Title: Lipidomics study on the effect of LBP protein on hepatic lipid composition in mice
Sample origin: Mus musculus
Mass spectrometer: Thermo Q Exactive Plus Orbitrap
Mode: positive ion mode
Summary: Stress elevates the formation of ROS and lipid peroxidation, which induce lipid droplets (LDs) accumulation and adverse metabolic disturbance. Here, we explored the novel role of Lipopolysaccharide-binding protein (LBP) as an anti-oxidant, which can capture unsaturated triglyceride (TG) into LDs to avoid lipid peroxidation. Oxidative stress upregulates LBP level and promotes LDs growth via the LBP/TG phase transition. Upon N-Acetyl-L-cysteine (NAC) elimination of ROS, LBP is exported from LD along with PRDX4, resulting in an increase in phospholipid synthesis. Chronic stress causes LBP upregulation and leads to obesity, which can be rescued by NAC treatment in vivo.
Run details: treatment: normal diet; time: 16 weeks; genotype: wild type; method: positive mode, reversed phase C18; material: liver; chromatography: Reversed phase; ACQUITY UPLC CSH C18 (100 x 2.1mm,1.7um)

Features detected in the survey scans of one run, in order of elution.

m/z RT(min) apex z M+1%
264.197 11.15 7.3e4 - -
362.928 11.18 9.4e4 - -
216.924 11.20 1.1e5 - -
430.916 11.20 1.1e5 - -
278.895 11.20 1.1e5 - -
852.575 11.23 4.1e5 - -
691.531 11.23 2.0e5 - -
800.561 11.25 2.0e5 - -
512.418 11.25 8.8e4 - -
540.450 11.25 8.7e4 - -
655.474 11.27 1.0e6 1 48
875.627 11.27 2.2e5 - -
819.601 11.27 2.0e5 1 53
662.573 11.27 2.0e5 - -
768.932 11.27 1.7e5 - -
232.117 11.27 1.5e5 - -
496.423 11.27 9.6e4 - -
204.124 11.27 8.1e4 - -
1470.910 11.30 4.8e5 1 73
826.635 11.30 4.2e5 1 52
1492.893 11.30 3.7e5 1 89
589.483 11.30 3.5e5 - -
704.563 11.30 1.4e5 - -
617.517 11.30 1.3e5 - -
260.150 11.30 8.4e4 - -
227.202 11.30 7.9e4 - -
665.515 11.32 1.1e6 1 47
872.572 11.32 5.5e5 1 46
754.579 11.32 3.3e5 - -
956.531 11.32 2.9e5 1 63
413.787 11.32 2.8e5 2 37
1204.786 11.32 2.5e5 1 68
832.655 11.32 2.3e5 - -
849.614 11.32 2.3e5 - -
1014.568 11.32 2.2e5 1 88
301.543 11.32 2.2e5 - -
823.611 11.32 2.2e5 1 63
846.672 11.32 2.2e5 - -
780.555 11.32 2.0e5 - -
997.536 11.32 1.7e5 - -
1209.739 11.32 1.4e5 1 90
383.281 11.32 1.1e5 - -
280.098 11.32 1.1e5 - -
924.582 11.32 1.0e5 - -
201.113 11.32 1.0e5 - -
688.589 11.32 9.7e4 - -
346.260 11.32 9.4e4 - -
399.349 11.32 8.9e4 - -
514.413 11.32 8.0e4 - -
282.252 11.32 7.4e4 - -
660.559 11.34 1.0e6 1 46
1599.217 11.34 7.5e5 - -
868.560 11.34 7.4e5 1 45
864.651 11.34 7.4e5 1 53
946.577 11.34 5.8e5 1 74
847.671 11.34 5.1e5 1 31
895.580 11.34 4.9e5 1 53
681.488 11.34 4.6e5 1 42
799.608 11.34 4.5e5 2 77
888.545 11.34 3.9e5 1 48
930.552 11.34 3.9e5 1 42
940.560 11.34 3.4e5 1 55
908.573 11.34 3.1e5 1 68
1576.229 11.34 3.1e5 1 134
202.647 11.34 2.8e5 - -
730.579 11.34 2.7e5 - -
894.567 11.34 2.7e5 - -
960.498 11.34 2.2e5 - -
1024.520 11.34 2.2e5 - -
807.594 11.34 2.1e5 - -
202.653 11.34 2.0e5 - -
1008.551 11.34 1.9e5 - -
845.607 11.34 1.7e5 - -
502.377 11.34 1.4e5 - -
599.506 11.34 1.3e5 - -
249.150 11.34 1.1e5 - -
489.400 11.34 9.8e4 - -
268.200 11.34 9.7e4 - -
528.429 11.34 9.6e4 - -
1056.302 11.34 9.4e4 - -
295.192 11.34 8.5e4 - -
273.171 11.34 8.5e4 - -
299.187 11.34 8.3e4 - -
242.122 11.34 7.4e4 - -
860.618 11.37 1.1e6 1 53
820.587 11.37 6.8e5 1 42
728.562 11.37 4.7e5 1 44
818.568 11.37 4.1e5 - -
301.547 11.37 2.2e5 - -
835.608 11.37 2.0e5 - -
876.589 11.37 1.9e5 - -
822.634 11.37 1.8e5 - -
686.576 11.37 1.6e5 - -
241.145 11.37 1.5e5 - -
239.129 11.37 1.4e5 - -
285.171 11.37 1.1e5 - -
992.570 11.37 1.0e5 - -
202.108 11.37 8.8e4 - -
208.134 11.37 8.6e4 - -
318.192 11.37 8.0e4 - -
